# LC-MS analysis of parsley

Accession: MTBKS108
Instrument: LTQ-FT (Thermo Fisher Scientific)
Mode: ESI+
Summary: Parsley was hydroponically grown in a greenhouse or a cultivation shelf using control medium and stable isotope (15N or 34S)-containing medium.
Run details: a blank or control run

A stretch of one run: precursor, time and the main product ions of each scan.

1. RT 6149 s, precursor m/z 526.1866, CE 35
    509.3856 1000
    327.1185 226
    495.3471 202
    477.3736 160
    494.1007 153
    466.3134 125
    481.2905 107
    476.5380 101
    438.2869 93
    351.2388 81
    467.3295 73
    465.3079 73
    308.9851 72
    352.6974 67
    437.3431 67
    407.2670 65
    395.4048 64
    449.2643 63
    463.3067 62
    439.2853 61
    253.2377 59
    459.2006 53

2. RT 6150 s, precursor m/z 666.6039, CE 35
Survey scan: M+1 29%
    648.6625 1000
    647.7426 418
    606.3733 106
    311.3562 72
    603.2135 48
    617.3138 33
    592.4068 33
    549.7554 31

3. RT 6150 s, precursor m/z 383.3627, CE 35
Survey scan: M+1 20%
    327.1055 1000
    365.1998 861
    325.2823 240
    295.1168 206
    337.1363 169
    321.3255 164
    323.2653 132
    249.1644 124
    365.8928 119
    281.2324 96
    309.2241 90
    187.1401 88
    293.3179 79
    255.2866 76
    223.2259 73
    179.1363 69
    192.9320 64
    211.2309 59
    268.8831 58
    265.0741 57
    277.0356 57
    253.1161 43

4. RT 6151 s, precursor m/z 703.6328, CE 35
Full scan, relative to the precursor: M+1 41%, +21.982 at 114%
    685.4333 1000
    643.5372 771
    645.5471 354
    641.7011 279
    642.8829 261
    601.4075 225
    686.3742 212
    629.4660 203
    615.6991 173
    667.9781 166
    657.5562 132
    615.0726 128
    529.2696 112
    603.5640 112
    659.6339 106
    587.4601 100
    383.3395 100
    631.5152 98
    487.3203 97
    445.4783 97
    555.3742 94
    503.9219 92

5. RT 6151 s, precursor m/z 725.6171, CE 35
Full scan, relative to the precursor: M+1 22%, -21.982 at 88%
    680.5273 1000
    665.4506 633
    707.7090 586
    707.0575 552
    679.4406 488
    637.1868 444
    623.4290 415
    667.5361 384
    374.1907 360
    477.4716 316
    537.3718 308
    661.3847 307
    363.4054 292
    708.3407 276
    694.2969 271
    607.3768 263
    481.2527 253
    585.3925 240
    681.6761 240
    437.1368 228
    519.3046 222
    639.4130 221

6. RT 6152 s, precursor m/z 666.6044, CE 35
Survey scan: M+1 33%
    648.6995 1000
    647.8536 467
    606.4645 100
    649.4611 50
    589.0751 49
    635.2025 46
    311.3087 46
    610.4752 42
    579.3914 33

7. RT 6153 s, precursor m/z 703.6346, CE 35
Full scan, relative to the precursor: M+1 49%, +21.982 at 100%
    685.4641 1000
    643.6016 910
    645.5375 375
    615.4788 315
    659.4437 213
    629.4561 204
    641.5986 185
    545.3820 174
    686.3328 140
    573.4626 132
    657.4155 130
    571.5793 129
    429.9655 123
    599.4372 123
    667.3763 118
    533.6822 115
    601.5206 114
    585.6183 109
    603.5845 97
    503.3113 90
    415.1625 88
    642.6708 87

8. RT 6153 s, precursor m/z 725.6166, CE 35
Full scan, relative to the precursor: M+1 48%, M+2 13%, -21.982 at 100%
    680.2526 1000
    707.3567 403
    537.3156 319
    665.1708 233
    637.4108 227
    577.5312 197
    579.3051 192
    449.2651 188
    665.9167 187
    624.3029 187
    595.3899 180
    667.4639 172
    406.8773 147
    651.3615 140
    337.1986 139
    479.1575 133
    625.5178 122
    693.2809 114
    535.4088 109
    519.5721 102
    678.6413 97
    607.6119 96

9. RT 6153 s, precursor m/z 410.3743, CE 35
    392.3813 1000
    334.2635 644
    393.2907 462
    348.7123 413
    322.1079 382
    375.0758 292
    278.2335 268
    335.0820 268
    267.1482 238
    350.1174 230
    369.3776 186
    270.3057 166
    391.4509 164
    307.1107 155
    310.0509 143
    324.1982 136
    283.2171 134
    306.0438 134
    282.2372 117
    351.4298 109
    352.2207 90
    248.1208 79

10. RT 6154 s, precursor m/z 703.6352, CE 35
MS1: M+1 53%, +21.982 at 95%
    643.6673 1000
    685.6172 995
    645.5648 444
    643.0533 317
    629.5414 255
    573.1643 225
    603.7222 189
    667.4030 187
    659.6083 167
    487.2463 160
    571.4295 147
    657.5974 142
    292.9876 140
    559.4577 134
    515.1873 133
    686.6422 129
    545.4876 119
    601.5804 119
    533.3113 117
    497.1976 114
    599.5733 101
    641.8483 101

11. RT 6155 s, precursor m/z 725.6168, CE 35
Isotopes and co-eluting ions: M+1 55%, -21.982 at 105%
    680.2065 1000
    707.4517 576
    651.4523 445
    665.3918 393
    623.6143 388
    667.6425 311
    624.3647 302
    533.5029 287
    679.3432 285
    405.4453 259
    505.1909 225
    371.3293 210
    507.4661 207
    463.5154 203
    421.4113 200
    347.2195 197
    689.5720 192
    658.5604 188
    374.3074 181
    676.5070 176
    708.4112 174
    439.4559 167

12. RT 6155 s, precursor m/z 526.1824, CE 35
    509.2881 1000
    508.4158 306
    507.3438 306
    327.2106 236
    495.2105 184
    466.3447 145
    468.2540 133
    465.2849 131
    477.4115 110
    459.3141 108
    462.3575 103
    394.3589 102
    352.4246 90
    452.2507 85
    491.3445 78
    494.5125 73
    281.2459 72
    224.1993 68
    333.2235 66
    254.9772 64
    280.2546 58
    337.0687 56

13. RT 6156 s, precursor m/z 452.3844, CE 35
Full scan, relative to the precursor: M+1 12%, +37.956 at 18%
    434.3948 1000
    352.3514 582
    421.2433 487
    392.3291 463
    416.3015 337
    435.3213 296
    403.0763 277
    391.3031 259
    334.3929 250
    406.2061 245
    347.2921 163
    394.3201 156
    363.2692 146
    337.2682 134
    364.1086 123
    221.1430 108
    267.0209 103
    378.4203 102
    280.0848 96
    336.2746 96
    389.3293 90
    137.1409 87

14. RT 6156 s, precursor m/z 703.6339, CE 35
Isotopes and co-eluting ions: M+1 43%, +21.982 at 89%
    686.4746 1000
    616.2899 673
    644.5043 661
    643.6863 335
    668.4619 325
    589.6317 260
    361.2947 223
    687.5402 220
    630.4520 201
    477.8974 200
    646.5155 171
    647.6390 169
    658.2776 160
    599.2848 138
    446.3348 132
    651.1252 132
    321.1686 128
    629.4525 125
    614.4968 121
    572.5091 117
    657.5212 115
    574.5501 115

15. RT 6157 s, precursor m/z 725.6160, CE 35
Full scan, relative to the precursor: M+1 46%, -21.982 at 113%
    708.4811 1000
    695.4704 951
    709.4453 870
    681.4526 803
    597.5280 697
    666.3217 573
    659.3132 330
    694.8594 324
    610.4667 315
    638.3881 295
    690.5168 242
    536.6028 230
    375.4135 222
    291.2036 199
    400.8054 197
    662.4024 193
    652.3096 191
    668.7669 186
    626.3292 170
    367.2981 168
    454.2778 162
    540.9507 162

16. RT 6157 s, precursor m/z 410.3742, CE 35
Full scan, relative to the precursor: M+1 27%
    392.3786 1000
    310.2832 168
    294.2452 153
    352.2292 142
    351.3126 117
    213.1340 114
    308.1400 73
    226.1548 70
    295.1358 70
    322.3286 67
    211.9568 67
    269.9790 63
    365.1112 59
    368.9187 57
    214.0727 54
    383.3570 50
    348.3205 48
    308.9442 47
    264.1982 47
    296.0908 34

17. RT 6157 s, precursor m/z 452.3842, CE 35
    434.2369 1000
    352.3790 717
    435.2134 506
    421.1031 471
    406.2834 386
    416.1749 315
    407.3284 296
    392.4168 259
    364.0927 250
    265.2061 189
    378.3047 164
    239.1281 158
    393.6695 157
    279.1112 154
    237.0901 152
    280.3412 147
    417.1530 142
    350.2332 140
    391.7671 138
    404.3861 131
    409.0520 129
    322.2215 125

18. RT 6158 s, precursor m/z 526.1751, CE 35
    509.2637 1000
    507.3472 384
    508.3444 296
    327.1921 276
    477.2001 195
    466.2473 173
    495.0617 124
    463.3286 123
    467.3014 107
    468.2889 99
    495.6731 94
    452.2153 93
    465.1342 92
    282.9290 88
    409.2442 85
    295.9830 81
    459.3102 79
    323.3003 78
    438.4303 73
    222.7951 65
    407.8157 65
    309.1206 63

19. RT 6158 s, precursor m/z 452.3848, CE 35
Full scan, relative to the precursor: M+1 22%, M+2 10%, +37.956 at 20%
    434.2485 1000
    352.3137 783
    392.1257 627
    406.2006 387
    421.2321 328
    407.1994 251
    394.2776 237
    378.3000 184
    393.3019 181
    435.4082 171
    363.8520 167
    334.2223 137
    395.3184 116
    419.8797 108
    422.2143 102
    338.9135 91
    283.1659 86
    276.2064 72
    263.0710 71
    239.0410 65
    424.0394 64
    266.2822 61

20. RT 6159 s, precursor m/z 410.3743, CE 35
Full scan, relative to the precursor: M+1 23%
    392.3825 1000
    352.1392 725
    307.1505 442
    335.8737 412
    348.1541 352
    337.1003 224
    378.0249 208
    375.1851 208
    267.9330 205
    353.2640 201
    383.1910 196
    368.1496 188
    333.1002 170
    126.0419 134
    322.3359 118
    251.2018 117
    393.3194 109
    390.3041 109
    220.2490 102
    334.6963 91
    349.3001 91
    252.0744 74

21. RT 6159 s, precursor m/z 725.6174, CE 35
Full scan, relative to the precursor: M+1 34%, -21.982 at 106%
    695.2044 1000
    708.5343 934
    709.5570 533
    627.5086 353
    683.7633 339
    639.6484 337
    681.4590 332
    647.4514 330
    317.3062 241
    682.4360 234
    652.4540 215
    691.1674 207
    677.6174 200
    597.5422 191
    680.3598 172
    698.8233 172
    334.9823 167
    626.4365 167
    637.5252 162
    668.5609 161
    479.5828 159
    421.2296 150

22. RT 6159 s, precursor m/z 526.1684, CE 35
    508.5341 1000
    509.3848 914
    507.3842 505
    494.7226 358
    327.2922 282
    476.8814 265
    422.9075 236
    354.3946 209
    493.7141 175
    463.2797 171
    352.3602 164
    477.4875 163
    294.6924 163
    282.2369 160
    495.4724 157
    309.2368 144
    445.2036 140
    277.0738 134
    438.1688 133
    410.3715 129
    223.2829 120
    281.0785 116

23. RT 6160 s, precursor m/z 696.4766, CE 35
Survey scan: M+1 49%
    678.8930 1000
    677.7736 995
    665.4208 784
    636.5528 630
    664.3755 575
    550.3759 485
    622.2697 463
    647.1358 412
    514.4257 411
    490.3397 400
    647.7971 391
    380.7811 354
    548.6085 338
    608.4365 333
    390.2335 327
    607.4468 309
    504.4504 301
    650.3233 264
    394.2986 264
    549.3461 260
    617.7738 256
    563.4161 243

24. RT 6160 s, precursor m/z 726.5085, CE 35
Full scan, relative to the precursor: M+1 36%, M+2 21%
    708.2768 1000
    666.3660 731
    695.4463 667
    680.9766 598
    658.6493 446
    709.5386 425
    647.6722 393
    681.5952 391
    598.3985 358
    667.5739 300
    601.8184 291
    401.3057 271
    619.4232 261
    668.4805 259
    524.1945 250
    419.3798 248
    393.8960 214
    447.2960 200
    578.5015 197
    641.6807 195
    519.7053 191
    386.0190 182

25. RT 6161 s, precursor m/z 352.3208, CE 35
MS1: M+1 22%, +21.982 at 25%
    336.2747 1000
    337.2958 522
    326.2119 42
    319.3455 42
    266.0685 38

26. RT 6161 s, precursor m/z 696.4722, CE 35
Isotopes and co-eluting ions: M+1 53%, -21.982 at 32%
    678.3120 1000
    665.4099 722
    635.9735 535
    664.4742 523
    647.4606 472
    679.4800 369
    550.3058 306
    410.8380 234
    646.3483 228
    638.1994 216
    580.3246 196
    608.4549 194
    633.4053 189
    663.4539 177
    436.1217 171
    494.3308 167
    583.5623 163
    480.0012 161
    578.3461 160
    433.4375 155
    325.0851 155
    619.4121 153

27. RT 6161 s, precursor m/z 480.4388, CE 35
    462.3218 1000
    420.3773 499
    422.2827 424
    463.1392 389
    445.1395 137
    444.2179 136
    363.2375 127
    378.6641 124
    421.1985 115
    377.2275 105
    366.2939 100
    175.1015 94
    419.3210 93
    279.0305 91
    221.1877 90
    380.8688 89
    406.4699 89
    364.1530 85
    196.1449 84
    249.0381 83
    448.0875 83
    294.2524 82

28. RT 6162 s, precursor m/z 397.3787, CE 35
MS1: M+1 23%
    379.3153 1000
    309.2031 220
    339.2027 182
    209.0938 127
    337.1407 119
    266.2928 101
    351.2244 100
    361.3596 98
    335.3792 95
    253.0477 95
    255.2258 77
    325.1864 77
    203.1220 72
    223.0377 70
    192.9442 70
    295.2042 68
    265.3223 66
    380.2518 62
    363.2107 56
    123.1555 55
    266.9775 53
    261.3007 51

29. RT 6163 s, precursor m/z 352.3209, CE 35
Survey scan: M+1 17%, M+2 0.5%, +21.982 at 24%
    335.2592 1000

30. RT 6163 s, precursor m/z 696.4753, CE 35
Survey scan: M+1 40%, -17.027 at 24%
    665.3996 1000
    678.3105 922
    679.0099 571
    646.9554 530
    664.3976 456
    636.4773 433
    647.6255 311
    635.6407 280
    589.8638 257
    508.5870 249
    575.9070 239
    354.2525 236
    650.4587 233
    309.0940 218
    594.4609 201
    614.0872 188
    496.2476 187
    629.2377 177
    488.6714 170
    436.4424 164
    450.7748 163
    334.1641 161

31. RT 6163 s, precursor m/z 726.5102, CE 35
    695.3542 1000
    708.3922 886
    666.4340 595
    494.2754 512
    647.3914 509
    625.1286 408
    681.3294 397
    665.3954 372
    694.6490 371
    709.6580 322
    638.8895 308
    374.3587 303
    691.3135 290
    667.6653 280
    645.3936 265
    516.4017 257
    251.3059 242
    478.4088 233
    673.1657 220
    260.9791 212
    541.5132 199
    487.2324 197

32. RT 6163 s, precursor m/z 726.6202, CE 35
    695.2505 1000
    681.4451 819
    708.4645 787
    666.3147 505
    647.2868 480
    709.5295 461
    597.4025 446
    691.5027 407
    682.5742 312
    296.0006 304
    595.0994 246
    482.2728 241
    659.6476 218
    668.5178 217
    673.3583 209
    489.6832 203
    603.7609 194
    555.8127 175
    334.0714 174
    639.1204 171
    601.6360 163
    452.4419 159

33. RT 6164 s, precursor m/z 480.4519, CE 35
    462.3649 1000
    422.3895 300
    463.2947 277
    420.2804 227
    435.2005 164
    434.2639 157
    423.3109 124
    392.4616 123
    418.4266 114
    449.3185 112
    378.2038 105
    406.2715 102
    292.2388 96
    445.5019 94
    294.9987 93
    266.1221 91
    436.3626 87
    222.0945 83
    366.2258 82
    393.2838 81
    221.1857 75
    450.9627 73

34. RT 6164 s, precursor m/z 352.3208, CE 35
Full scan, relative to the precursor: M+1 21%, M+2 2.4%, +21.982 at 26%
    335.2581 1000
    317.3378 66

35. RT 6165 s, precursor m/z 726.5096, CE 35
    708.6943 1000
    681.5026 879
    694.9110 711
    698.5373 555
    695.6540 369
    638.1325 360
    543.4193 359
    647.3890 355
    448.1476 340
    709.6114 311
    707.5534 297
    677.2452 286
    639.1740 274
    666.6674 272
    594.6767 248
    668.4423 243
    625.8409 240
    680.8088 234
    659.0849 227
    418.3583 224
    622.5558 221
    663.0473 219

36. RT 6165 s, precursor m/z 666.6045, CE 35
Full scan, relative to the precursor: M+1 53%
    649.3547 1000
    423.1541 227
    607.4511 209
    579.3679 192
    493.4712 187
    593.4800 169
    311.2832 169
    435.1227 162
    495.3354 149
    509.2787 145
    521.3754 138
    475.1163 120
    477.3192 114
    609.3531 113
    537.2468 101
    535.3485 92
    631.4525 92
    565.6465 90
    421.4426 90
    625.1833 88
    479.3999 87
    425.1205 86

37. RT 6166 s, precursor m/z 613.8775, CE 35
    595.4081 1000
    553.3999 792
    555.5412 591
    525.3182 563
    596.1244 511
    567.4016 428
    441.2994 369
    383.0667 350
    381.2081 294
    351.3535 288
    483.2646 267
    251.2335 241
    455.3218 240
    437.4183 240
    339.2017 232
    465.3721 227
    311.3235 227
    563.6354 219
    481.3446 216
    425.2265 215
    349.1149 209
    295.0040 196

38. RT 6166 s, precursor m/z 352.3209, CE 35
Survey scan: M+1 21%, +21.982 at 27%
    335.3145 1000
    317.2884 64

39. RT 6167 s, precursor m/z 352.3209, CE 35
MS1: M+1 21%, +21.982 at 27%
    336.2979 1000
    265.1848 107
    295.1657 93
    318.3344 54
    300.3132 49
    251.1642 41
    325.1639 36

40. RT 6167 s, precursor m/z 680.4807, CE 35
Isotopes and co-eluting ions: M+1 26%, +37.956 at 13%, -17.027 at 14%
    662.4747 1000
    624.3959 331
    606.4429 206
    620.3605 170
    661.5096 154
    663.3362 147
    552.2016 143
    592.6239 131
    568.2933 127
    622.2709 123
    631.3362 120
    608.2454 114
    619.3293 114
    591.8148 108
    420.3317 92
    471.4318 91
    490.5496 85
    313.1343 84
    434.3112 81
    511.7772 78
    550.4440 77
    602.5410 76

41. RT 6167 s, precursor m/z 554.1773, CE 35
    535.3553 1000
    493.2358 797
    465.3857 446
    536.3777 426
    495.3433 425
    479.1867 324
    381.2899 322
    325.1947 317
    321.3149 315
    421.3188 262
    491.3877 235
    323.1562 209
    507.3138 201
    351.2162 200
    508.4196 198
    277.3044 197
    407.1669 190
    451.4043 182
    439.1617 177
    518.4381 177
    395.4578 171
    309.2318 169

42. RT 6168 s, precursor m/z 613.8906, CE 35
    595.4088 1000
    525.5797 494
    555.5084 492
    569.4299 480
    596.2866 453
    539.4053 442
    553.4401 416
    465.2951 342
    407.4169 336
    379.3770 305
    253.1060 279
    483.2982 273
    293.2852 271
    581.4434 267
    441.1461 257
    279.1896 254
    351.2962 248
    425.1667 246
    513.4227 231
    383.3038 215
    524.9326 214
    295.1083 212

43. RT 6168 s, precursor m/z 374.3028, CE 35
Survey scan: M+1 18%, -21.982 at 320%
    358.0791 1000
    356.2952 834
    330.3636 360
    282.0359 280
    314.2539 141
    167.9191 121
    275.1483 115
    248.2210 94
    189.7714 87
    284.3015 86
    234.2956 80

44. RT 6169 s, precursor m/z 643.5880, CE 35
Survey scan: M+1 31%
    585.4821 1000
    625.5841 914
    555.4218 470
    599.3900 426
    583.3306 336
    513.4197 265
    581.5893 260
    569.3095 240
    497.1870 203
    597.4355 173
    297.2558 169
    531.5076 152
    266.8862 151
    557.4529 125
    439.3209 125
    511.4500 123
    626.6307 120
    543.4051 117
    375.3763 116
    445.3576 114
    383.3370 110
    571.5360 108

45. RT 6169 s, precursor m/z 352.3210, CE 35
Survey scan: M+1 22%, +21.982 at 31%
    336.3283 1000
    335.3419 294
    265.2000 152
    295.2287 93
    293.2350 45
    251.0366 33
    195.0056 33

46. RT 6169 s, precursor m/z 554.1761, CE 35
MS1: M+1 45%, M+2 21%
    535.3135 1000
    493.2338 530
    465.3985 344
    451.3123 313
    536.4359 300
    423.1978 296
    381.1999 281
    494.5683 234
    495.3769 219
    437.3746 214
    309.2300 202
    307.0933 193
    466.2895 190
    504.3256 189
    507.4465 188
    479.4337 187
    379.3073 183
    421.3199 179
    351.0673 174
    281.1671 170
    505.5206 156
    477.3691 156

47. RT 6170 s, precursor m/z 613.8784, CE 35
    553.4157 1000
    595.4036 995
    525.3381 593
    483.3058 572
    555.4428 373
    367.2413 366
    351.1321 319
    596.4938 285
    539.3243 249
    423.0528 247
    569.3825 229
    498.9999 228
    341.0625 225
    395.1428 219
    281.2786 213
    411.2876 211
    295.2542 196
    427.3427 194
    455.1178 187
    327.3653 187
    309.1876 178
    556.3408 170

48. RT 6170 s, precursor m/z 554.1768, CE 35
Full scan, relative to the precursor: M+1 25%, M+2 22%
    535.2415 1000
    493.3721 864
    465.4042 719
    536.3572 700
    495.2300 621
    365.3649 585
    250.9670 418
    321.3013 356
    379.1943 353
    491.2592 344
    475.1871 342
    479.3263 314
    381.2592 301
    393.2896 284
    335.2036 271
    494.3710 265
    391.2337 264
    295.3011 251
    463.1015 249
    517.1229 242
    508.3199 231
    518.4677 229

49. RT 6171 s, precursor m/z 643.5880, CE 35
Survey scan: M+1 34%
    625.4664 1000
    585.5733 641
    555.5261 545
    583.4668 410
    335.3580 348
    599.5502 333
    581.7476 260
    539.2784 237
    513.1298 227
    541.3475 166
    455.3839 162
    435.3848 154
    569.3027 151
    626.4694 146
    471.4316 144
    437.3066 142
    405.2610 138
    469.4881 134
    511.4390 132
    453.2935 128
    383.2073 128
    365.3171 122

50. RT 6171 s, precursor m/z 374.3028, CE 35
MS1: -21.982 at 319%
    356.4173 1000
    284.2498 245
    358.0041 235
    119.1545 214
    331.3170 166
    355.2462 159
    317.0801 130
    119.8705 112
    135.1593 99
    357.2769 92
    276.1451 69
    247.9555 65
    328.1754 62
    274.1531 62
    262.2531 52
    134.0944 49
    261.1442 49
    137.9025 42

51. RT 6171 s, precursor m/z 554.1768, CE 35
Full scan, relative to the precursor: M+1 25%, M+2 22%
    537.3517 1000
    523.1586 611
    495.3712 411
    536.6508 399
    425.2116 333
    467.1517 332
    505.3435 325
    509.4565 289
    481.3229 256
    422.7739 226
    491.3928 206
    519.4274 200
    383.2692 192
    323.0536 184
    455.2108 180
    367.3685 176
    267.1142 176
    497.3183 176
    293.0461 167
    309.1270 160
    464.8799 153
    208.9951 152

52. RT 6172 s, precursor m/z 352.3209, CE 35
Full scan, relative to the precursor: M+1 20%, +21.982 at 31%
    336.3423 1000
    335.3647 838
    265.1271 258
    295.1135 249
    318.3237 91
    208.9522 81
    293.1196 74
    325.1730 72
    317.1234 64
    308.3038 57
    251.1532 56
    291.1678 51
    247.2191 46
    253.2409 43
    277.0466 42
    300.3069 42
    122.9112 40
    297.2469 31

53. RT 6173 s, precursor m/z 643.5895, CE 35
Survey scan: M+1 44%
    625.6143 1000
    585.6058 711
    583.3032 447
    555.5026 445
    599.4922 316
    543.5822 214
    626.7719 207
    569.3574 201
    455.2824 186
    483.3813 181
    381.1247 165
    513.3988 162
    439.2123 159
    497.3121 147
    453.4316 146
    428.8782 140
    341.1522 126
    411.2204 119
    539.4598 118
    375.3216 117
    355.2343 116
    581.5097 116

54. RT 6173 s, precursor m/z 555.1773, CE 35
    537.4444 1000
    536.6537 993
    495.2578 934
    523.1193 777
    494.3416 505
    497.3578 422
    505.2202 421
    519.4121 400
    466.9110 399
    383.2247 393
    423.1194 367
    481.2791 332
    295.2661 296
    425.3408 293
    309.3110 271
    395.1746 260
    438.7543 249
    365.1484 227
    496.2870 223
    323.2236 217
    367.3130 210
    509.3321 189

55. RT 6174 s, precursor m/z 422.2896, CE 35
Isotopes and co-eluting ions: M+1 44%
    404.4624 1000
    386.2744 924
    367.0408 579
    320.3051 571
    362.0486 509
    364.2486 498
    399.4263 336
    405.3768 334
    403.4656 326
    333.9882 299
    402.3913 273
    198.2260 246
    392.3141 231
    307.1862 203
    268.0624 195
    260.2283 188
    316.2827 181
    293.2910 171
    365.3553 166
    261.1207 164
    239.2717 158
    175.0392 156

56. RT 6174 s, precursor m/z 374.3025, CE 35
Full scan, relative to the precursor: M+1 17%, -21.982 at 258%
    356.2568 1000
    346.3498 210
    356.9529 200
    355.3662 126
    347.3582 109
    136.9251 105
    312.0694 97
    358.2064 91
    123.0102 86
    298.1515 86
    176.9243 83
    223.1965 76
    164.1970 60
    232.1146 60
    219.8968 57
    314.1080 57
    338.3516 51
    145.9984 51
    328.3628 48
    173.9633 45
    319.3642 45
    234.1488 35

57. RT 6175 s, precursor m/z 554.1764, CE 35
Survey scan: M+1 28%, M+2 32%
    537.2651 1000
    495.3455 670
    536.4370 670
    481.1416 452
    383.1604 445
    505.3674 436
    523.3310 429
    381.3038 304
    497.4592 299
    437.2362 255
    496.4755 236
    351.2424 205
    422.7882 200
    509.4898 192
    467.3134 191
    423.4452 181
    365.2458 174
    367.1168 174
    466.4272 167
    451.3347 165
    519.4449 161
    309.1211 157

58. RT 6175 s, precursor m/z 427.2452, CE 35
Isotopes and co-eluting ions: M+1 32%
    315.1014 1000
    301.1704 183
    167.0773 84
    408.4789 36
    409.3181 34

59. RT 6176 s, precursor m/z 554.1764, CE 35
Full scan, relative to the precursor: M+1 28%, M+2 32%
    495.3538 1000
    467.2546 975
    538.1873 934
    367.2532 826
    251.0950 666
    481.1866 637
    537.4196 630
    423.3274 623
    383.2769 611
    323.3372 577
    525.2822 539
    311.3011 501
    497.4633 477
    496.3775 445
    397.3519 426
    325.2049 422
    536.8021 413
    425.2875 412
    506.3282 405
    309.3282 386
    223.1247 360
    435.3757 358

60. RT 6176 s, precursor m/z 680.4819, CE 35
    662.5253 1000
    620.3835 311
    606.3658 280
    634.3236 151
    608.4006 131
    619.4489 129
    599.1911 123
    636.0547 113
    503.5649 112
    532.6021 108
    430.2739 105
    644.5623 104
    362.6576 99
    406.4226 86
    560.5385 85
    534.4919 85
    552.0732 84
    648.4246 83
    305.3137 81
    566.4800 77
    321.3176 77
    622.1489 76

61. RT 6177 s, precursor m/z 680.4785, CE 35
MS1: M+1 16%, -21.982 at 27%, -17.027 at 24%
    662.4857 1000
    661.8651 417
    620.4093 288
    619.6823 194
    632.0643 192
    663.2482 183
    606.6179 183
    622.5366 181
    522.4455 180
    648.2690 179
    520.4919 168
    564.0707 154
    644.5244 147
    550.4410 142
    568.2098 141
    506.4106 140
    634.3043 138
    624.4398 132
    410.3735 121
    352.1309 109
    548.2021 109
    235.8265 108

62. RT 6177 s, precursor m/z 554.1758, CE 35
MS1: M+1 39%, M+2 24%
    495.4627 1000
    537.4611 890
    538.3495 640
    467.4725 576
    481.2610 531
    497.4288 502
    383.3870 398
    309.1687 375
    323.1653 362
    267.1957 346
    425.4042 343
    523.0137 342
    341.2864 329
    437.3050 326
    423.3045 317
    507.1085 284
    365.2937 271
    295.0593 254
    325.0622 250
    441.4300 232
    223.0343 231
    411.3482 227

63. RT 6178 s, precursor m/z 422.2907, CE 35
    403.9874 1000
    364.4279 690
    363.4370 350
    333.1195 208
    391.7903 175
    405.4447 150
    360.3404 135
    348.2021 119
    375.2040 108
    378.2349 104
    251.8551 91
    219.1691 75
    361.9161 74
    346.4088 74
    349.0485 74
    266.2674 74
    296.3234 63
    328.3334 63
    237.1446 63
    271.0677 63
    276.0798 63
    386.4389 62
